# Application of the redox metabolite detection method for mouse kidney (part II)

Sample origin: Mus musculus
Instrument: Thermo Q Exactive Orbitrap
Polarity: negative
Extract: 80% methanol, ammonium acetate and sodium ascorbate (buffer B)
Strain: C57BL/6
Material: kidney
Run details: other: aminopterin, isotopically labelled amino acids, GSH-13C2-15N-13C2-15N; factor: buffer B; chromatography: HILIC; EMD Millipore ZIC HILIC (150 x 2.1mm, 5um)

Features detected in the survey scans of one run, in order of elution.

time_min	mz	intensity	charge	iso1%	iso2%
8.76	149.097	7.8e4	-	-	-
8.76	298.990	7.8e4	-	-	-
8.76	245.012	7.6e4	-	-	-
8.76	156.982	6.9e4	-	-	-
8.76	288.120	6.4e4	-	-	-
8.76	297.153	6.3e4	-	-	-
8.76	177.041	6.0e4	-	-	-
8.76	193.072	5.9e4	-	-	-
8.76	239.023	5.5e4	-	-	-
8.76	294.135	5.4e4	-	-	-
8.79	185.020	2.8e5	-	-	-
8.79	212.065	1.6e5	-	-	-
8.79	205.052	1.1e5	-	-	-
8.79	417.188	1.0e5	-	-	-
8.79	142.999	8.0e4	-	-	-
8.79	229.988	6.6e4	-	-	-
8.79	155.059	6.4e4	-	-	-
8.79	99.045	6.3e4	-	-	-
8.79	280.207	5.4e4	-	-	-
8.79	406.737	5.3e4	-	-	-
8.79	155.071	4.8e4	-	-	-
8.81	131.035	2.9e5	-	-	-
8.81	463.093	1.7e5	1	16	-
8.81	171.066	1.0e5	-	-	-
8.81	125.024	9.3e4	-	-	-
8.81	162.070	7.9e4	-	-	-
8.81	360.011	6.8e4	-	-	-
8.81	254.015	6.3e4	-	-	-
8.81	211.084	6.1e4	-	-	-
8.81	328.029	4.9e4	-	-	-
8.83	473.239	7.9e4	1	32	-
8.84	293.176	3.5e5	1	19	-
8.84	310.115	2.2e5	1	3	-
8.84	149.046	1.8e5	-	-	-
8.84	282.033	1.7e5	-	-	-
8.84	224.065	9.8e4	-	-	-
8.84	258.008	8.0e4	-	-	-
8.84	307.114	7.2e4	-	-	-
8.84	192.037	7.1e4	-	-	-
8.84	411.165	6.9e4	-	-	-
8.84	546.172	6.7e4	-	-	-
8.86	343.137	3.1e5	-	-	-
8.86	152.044	1.9e5	-	-	-
8.86	324.058	1.2e5	-	-	-
8.86	99.009	8.5e4	-	-	-
8.86	193.124	5.5e4	-	-	-
8.86	234.158	5.1e4	-	-	-
8.88	277.059	2.0e5	-	-	-
8.88	547.168	2.3e5	1	24	-
8.88	103.999	2.2e5	-	-	-
8.88	322.083	1.8e5	-	-	-
8.88	227.992	1.5e5	-	-	-
8.88	157.087	1.3e5	-	-	-
8.88	283.114	1.3e5	-	-	-
8.88	95.014	1.2e5	-	-	-
8.88	279.053	1.2e5	-	-	-
8.88	767.116	1.2e5	-	-	-
8.88	162.049	7.7e4	-	-	-
8.88	292.072	7.5e4	-	-	-
8.88	450.091	6.7e4	-	-	-
8.88	353.073	5.9e4	-	-	-
8.88	241.144	5.7e4	-	-	-
8.88	173.046	5.7e4	-	-	-
8.88	257.114	5.6e4	-	-	-
8.88	284.031	5.6e4	-	-	-
8.88	154.087	5.4e4	-	-	-
8.90	644.270	1.0e5	-	-	-
8.91	87.009	3.0e5	-	-	-
8.91	294.029	2.4e5	-	-	-
8.91	388.169	1.5e5	-	-	-
8.91	206.010	1.3e5	-	-	-
8.91	534.162	9.3e4	-	-	-
8.91	383.551	8.7e4	-	-	-
8.91	223.134	7.2e4	-	-	-
8.91	259.105	6.1e4	-	-	-
8.93	245.114	3.6e5	1	10	-
8.93	78.959	3.2e5	-	-	-
8.93	381.543	1.8e5	-	-	-
8.93	511.102	9.2e4	-	-	-
8.93	169.008	8.4e4	-	-	-
8.93	218.010	8.0e4	-	-	-
8.93	364.077	7.2e4	-	-	-
8.93	297.973	6.4e4	-	-	-
8.93	437.163	6.3e4	-	-	-
8.96	241.072	4.3e5	-	-	-
8.96	130.051	3.2e5	-	-	-
8.96	115.004	2.4e5	-	-	-
8.96	170.998	1.5e5	-	-	-
8.96	118.041	1.1e5	-	-	-
8.96	340.078	1.1e5	-	-	-
8.96	485.184	1.0e5	-	-	-
8.96	119.050	8.5e4	-	-	-
8.96	376.138	7.2e4	-	-	-
8.96	243.083	6.8e4	-	-	-
8.96	249.171	6.2e4	-	-	-
8.96	637.196	5.8e4	-	-	-
8.96	228.064	5.8e4	-	-	-
8.96	220.147	5.7e4	-	-	-
8.96	625.143	4.9e4	-	-	-
8.96	431.031	4.8e4	-	-	-
8.98	316.117	3.3e5	-	-	-
8.98	152.996	3.0e5	-	-	-
8.98	96.977	2.7e5	-	-	-
8.98	302.136	2.4e5	-	-	-
8.98	96.969	2.2e5	-	-	-
8.98	513.199	2.1e5	1	8	-
8.98	255.032	1.8e5	3	32	-
8.98	177.029	1.7e5	-	-	-
8.98	318.112	1.6e5	-	-	-
8.98	316.035	1.6e5	-	-	-
8.98	133.087	1.3e5	-	-	-
8.98	362.078	1.2e5	-	-	-
8.98	370.129	1.1e5	-	-	-
8.98	199.000	1.1e5	-	-	-
8.98	318.071	9.7e4	-	-	-
8.98	418.149	9.1e4	-	-	-
8.98	166.023	8.9e4	-	-	-
8.98	306.075	8.6e4	-	-	-
8.98	225.150	7.8e4	-	-	-
8.98	250.153	7.8e4	-	-	-
8.98	254.989	7.5e4	-	-	-
8.98	660.197	6.8e4	-	-	-
8.98	227.129	5.8e4	-	-	-
8.98	299.101	5.6e4	-	-	-
8.98	369.041	5.1e4	-	-	-
8.98	294.134	5.1e4	-	-	-
9.01	363.074	4.1e5	-	-	-
9.01	125.001	3.5e5	-	-	-
9.01	167.012	1.5e5	-	-	-
9.01	575.200	1.4e5	-	-	-
9.01	207.004	1.3e5	-	-	-
9.01	424.033	1.0e5	-	-	-
9.01	346.127	9.8e4	-	-	-
9.01	262.153	8.6e4	-	-	-
9.01	351.056	7.5e4	-	-	-
9.01	79.526	6.7e4	-	-	-
9.01	237.003	6.2e4	-	-	-
9.01	223.134	5.8e4	-	-	-
9.01	221.155	5.6e4	-	-	-
9.01	386.035	5.3e4	-	-	-
9.01	282.033	5.3e4	-	-	-
9.01	527.121	4.8e4	-	-	-
9.01	605.164	4.8e4	-	-	-
9.03	332.019	7.0e4	-	-	-
9.03	230.020	2.6e5	-	-	-
9.03	638.215	2.4e5	1	16	-
9.03	528.107	1.8e5	-	-	-
9.03	302.101	1.7e5	-	-	-
9.03	300.085	1.5e5	-	-	-
9.03	329.120	1.4e5	-	-	-
9.03	442.125	1.4e5	-	-	-
9.03	218.067	1.0e5	-	-	-
9.03	239.140	9.9e4	-	-	-
9.03	282.092	9.8e4	-	-	-
9.03	360.070	8.6e4	-	-	-
9.03	346.028	8.6e4	-	-	-
9.03	443.108	8.0e4	-	-	-
9.03	432.128	7.0e4	-	-	-
9.03	234.158	6.5e4	-	-	-
9.03	238.128	4.9e4	-	-	-
9.05	403.093	6.2e4	-	-	-
9.05	134.047	3.5e5	-	-	-
9.05	181.027	2.8e5	-	-	-
9.05	383.106	2.5e5	-	-	-
9.05	231.099	1.0e5	-	-	-
9.05	393.535	9.4e4	-	-	-
9.05	319.048	9.2e4	-	-	-
9.05	127.007	8.2e4	-	-	-
9.05	352.084	7.5e4	-	-	-
9.08	728.177	3.1e5	-	-	-
9.08	211.001	2.0e5	-	-	-
9.08	693.122	2.0e5	1	48	-
9.08	763.233	2.0e5	-	-	-
9.08	604.162	1.8e5	-	-	-
9.08	522.088	1.5e5	1	11	-
9.08	526.119	1.0e5	-	-	-
9.08	123.970	1.0e5	-	-	-
9.08	126.021	8.1e4	-	-	-
9.08	632.145	8.1e4	-	-	-
9.08	258.038	8.0e4	-	-	-
9.08	367.052	7.5e4	-	-	-
9.08	227.071	7.4e4	-	-	-
9.08	235.121	6.9e4	-	-	-
9.08	223.134	6.5e4	-	-	-
9.08	223.028	6.4e4	-	-	-
9.08	356.113	5.8e4	-	-	-
9.10	353.096	1.8e5	-	-	-
9.10	493.053	2.5e5	-	-	-
9.10	88.004	1.5e5	-	-	-
9.10	383.116	1.4e5	-	-	-
9.10	74.993	1.0e5	-	-	-
9.10	618.070	1.0e5	-	-	-
9.10	359.043	7.2e4	-	-	-
9.10	258.100	7.1e4	-	-	-
9.10	653.124	6.7e4	-	-	-
9.10	297.152	5.8e4	-	-	-
9.10	221.182	5.6e4	-	-	-
9.10	425.135	5.1e4	-	-	-
9.10	313.015	5.0e4	-	-	-
9.10	675.108	4.8e4	-	-	-
9.12	631.142	3.1e5	-	-	-
9.12	344.019	5.6e4	-	-	-
9.13	86.025	4.2e5	-	-	-
9.13	141.007	2.6e5	-	-	-
9.13	402.165	1.8e5	-	-	-
9.13	96.985	1.1e5	-	-	-
9.13	374.054	1.0e5	-	-	-
9.13	119.050	6.8e4	-	-	-
9.15	596.086	8.7e4	-	-	-
9.15	157.087	1.7e5	-	-	-
9.15	145.051	1.7e5	-	-	-
9.15	721.103	1.5e5	-	-	-
9.15	187.001	1.4e5	-	-	-
9.15	378.032	1.2e5	-	-	-
9.15	118.041	1.0e5	-	-	-
9.15	300.120	9.2e4	-	-	-
9.15	374.037	6.7e4	-	-	-
9.15	508.122	6.3e4	-	-	-
9.15	332.062	6.1e4	-	-	-
9.15	335.095	6.1e4	-	-	-
9.15	250.020	4.8e4	-	-	-
9.18	125.004	3.6e5	-	-	-
9.18	142.015	3.1e5	-	-	-
9.18	279.233	9.8e4	-	-	-
9.18	646.050	9.1e4	-	-	-
9.18	141.092	7.8e4	-	-	-
9.18	304.980	6.9e4	-	-	-
9.18	743.084	6.0e4	-	-	-
9.20	624.068	1.4e5	1	11	35
9.20	124.014	2.2e5	-	-	-
9.20	273.000	1.4e5	-	-	-
9.20	286.978	1.2e5	-	-	-
9.20	749.086	9.1e4	-	-	-
9.20	197.975	8.9e4	-	-	-
9.20	523.029	7.6e4	-	-	-
9.20	396.006	7.1e4	-	-	-
9.20	289.002	5.8e4	-	-	-
9.20	389.012	5.3e4	-	-	-
9.20	242.052	5.1e4	-	-	-
9.20	278.998	4.9e4	-	-	-
9.20	233.191	4.9e4	-	-	-
9.23	108.012	2.9e5	-	-	-
9.23	521.034	2.3e5	-	-	-
9.23	80.965	2.0e5	-	-	-
9.23	207.990	1.8e5	-	-	-
9.23	267.919	8.1e4	-	-	-
9.23	396.019	7.2e4	-	-	-
9.23	220.147	7.0e4	-	-	-
9.23	408.044	7.0e4	-	-	-
9.23	86.000	6.7e4	-	-	-
9.23	218.067	6.0e4	-	-	-
9.23	285.018	6.0e4	-	-	-
9.23	249.170	5.4e4	-	-	-
9.25	98.025	1.4e5	-	-	-
9.25	912.135	1.2e5	-	-	-
9.25	272.008	1.1e5	-	-	-
9.25	169.087	9.4e4	-	-	-
9.25	123.902	8.3e4	-	-	-
9.25	239.140	8.1e4	-	-	-
9.25	665.112	8.1e4	-	-	-
9.25	294.179	7.0e4	-	-	-
9.25	213.186	6.9e4	-	-	-
9.25	411.984	6.7e4	-	-	-
9.25	200.174	6.6e4	-	-	-
9.25	564.998	5.6e4	-	-	-
9.25	382.048	5.1e4	-	-	-
9.25	430.150	4.9e4	-	-	-
9.27	223.134	4.8e4	-	-	-
9.27	116.928	2.8e5	-	-	-
9.27	333.001	1.2e5	-	-	-
9.27	155.108	9.6e4	-	-	-
9.27	543.015	8.9e4	-	-	-
9.27	146.059	8.4e4	-	-	-
9.27	112.999	6.5e4	-	-	-
9.27	265.163	4.7e4	-	-	-
9.29	310.997	8.1e4	-	-	-
9.30	127.051	4.0e5	-	-	-
9.30	374.070	2.3e5	-	-	-
9.30	73.569	2.2e5	-	-	-
9.30	418.001	1.5e5	-	-	-
9.30	558.066	1.1e5	1	21	-
9.30	934.116	7.7e4	-	-	-
9.30	292.067	6.7e4	-	-	-
9.30	133.014	6.5e4	-	-	-
9.30	298.972	6.2e4	-	-	-
9.30	299.969	6.1e4	-	-	-
9.30	305.135	5.8e4	-	-	-
9.30	131.071	5.1e4	-	-	-
9.30	111.020	4.8e4	-	-	-
9.30	223.933	4.7e4	-	-	-
9.32	292.059	3.5e5	1	13	6
9.32	325.125	2.4e5	1	11	-
9.32	809.103	2.1e5	1	19	-
9.32	73.568	1.7e5	-	-	-
9.32	325.184	1.4e5	-	-	-
9.32	401.947	8.0e4	-	-	-
9.32	270.076	7.7e4	-	-	-
9.32	255.009	7.5e4	-	-	-
9.32	247.982	7.1e4	-	-	-
9.32	439.056	6.6e4	-	-	-
9.32	170.046	6.3e4	-	-	-
9.32	275.125	6.1e4	-	-	-
9.32	215.033	5.9e4	-	-	-
9.32	169.123	5.4e4	-	-	-
9.32	449.108	5.0e4	-	-	-
9.32	72.993	5.0e4	-	-	-
9.32	301.043	4.9e4	-	-	-
9.32	436.113	4.8e4	-	-	-
9.34	466.124	1.1e5	-	-	-
9.34	419.957	7.3e4	1	11	37
9.34	340.126	6.5e4	-	-	-
9.34	314.040	5.8e4	-	-	-
9.34	685.091	5.7e4	1	17	-
9.35	167.044	3.2e5	-	-	-
9.35	562.037	1.6e5	1	13	-
9.35	299.100	1.1e5	1	15	-
9.35	356.114	8.9e4	-	-	-
9.35	150.002	5.5e4	-	-	-
9.35	204.051	5.2e4	-	-	-
9.35	173.046	5.1e4	-	-	-
9.37	335.065	3.2e5	-	-	-
9.37	684.088	2.7e5	-	-	-
9.37	375.950	8.2e4	1	9	-
9.37	299.025	8.0e4	-	-	-
9.37	223.029	7.1e4	-	-	-
9.37	265.083	7.0e4	-	-	-
9.37	113.036	7.0e4	-	-	-
9.37	724.079	6.7e4	-	-	-
9.37	313.113	5.1e4	-	-	-
9.40	203.020	2.5e5	-	-	-
9.40	74.994	1.2e5	-	-	-
9.40	269.964	6.2e4	-	-	-
9.40	163.025	5.3e4	-	-	-
9.40	137.941	4.8e4	-	-	-
9.40	312.937	4.8e4	-	-	-
9.42	199.025	3.8e5	-	-	-
9.42	453.074	2.1e5	-	-	-
9.42	231.099	1.6e5	-	-	-
9.42	187.109	1.6e5	-	-	-
9.42	154.947	1.5e5	-	-	-
9.42	319.027	1.2e5	-	-	-
9.42	341.109	1.2e5	-	-	-
9.42	198.954	8.9e4	-	-	-
9.42	223.109	7.4e4	-	-	-
9.42	207.036	6.8e4	-	-	-
9.42	334.991	6.7e4	-	-	-
9.42	228.932	5.6e4	-	-	-
9.42	229.972	5.6e4	-	-	-
9.42	133.066	4.7e4	-	-	-
9.44	337.078	1.1e5	-	-	-
9.45	140.978	1.2e5	-	-	-
9.45	206.950	6.7e4	-	-	-
9.45	235.954	6.6e4	-	-	-
9.45	276.932	6.2e4	-	-	-
9.45	969.191	5.8e4	-	-	-
9.45	174.955	5.7e4	-	-	-
9.47	324.094	4.2e5	1	18	-
9.47	372.023	1.4e5	-	-	-
9.47	475.055	1.2e5	1	19	-
9.47	188.939	1.2e5	-	-	-
9.47	328.047	1.1e5	1	6	-
9.47	258.921	1.0e5	-	-	-
9.47	232.925	8.3e4	-	-	-
9.47	222.915	7.2e4	-	-	-
9.47	361.996	7.0e4	-	-	-
9.47	234.872	6.1e4	-	-	-
9.47	235.121	5.9e4	-	-	-
9.47	145.123	5.7e4	-	-	-
9.47	267.098	5.6e4	-	-	-
9.47	406.903	5.4e4	-	-	-
9.50	329.062	2.5e5	1	15	13
9.50	286.060	2.1e5	-	-	-
9.50	306.091	1.9e5	-	-	-
9.50	153.036	1.7e5	-	-	-
9.50	318.047	1.3e5	-	-	-
9.50	679.111	1.1e5	1	23	-
9.50	286.003	9.1e4	-	-	-
9.50	173.957	9.1e4	-	-	-
9.50	153.532	9.0e4	-	-	-
9.50	366.005	8.4e4	-	-	-
9.50	296.942	7.7e4	-	-	-
9.50	350.029	6.6e4	1	34	-
9.50	239.871	6.3e4	-	-	-
9.50	185.118	5.7e4	-	-	-
9.50	328.925	5.0e4	-	-	-
9.50	197.987	5.0e4	-	-	-
9.50	366.015	5.0e4	-	-	-
9.50	695.082	4.9e4	-	-	-
9.52	309.081	4.3e5	1	11	9
9.52	613.163	2.7e5	1	26	-
9.52	344.024	1.6e5	-	-	-
9.52	217.083	1.4e5	-	-	-
9.52	129.541	8.8e4	-	-	-
9.52	242.873	4.9e4	-	-	-
9.52	116.035	4.8e4	-	-	-
9.54	382.101	9.6e4	-	-	-
9.54	330.054	8.2e4	-	-	-
9.55	635.145	4.0e5	1	18	-
9.55	74.025	2.5e5	-	-	-
9.55	657.127	1.9e5	1	17	-
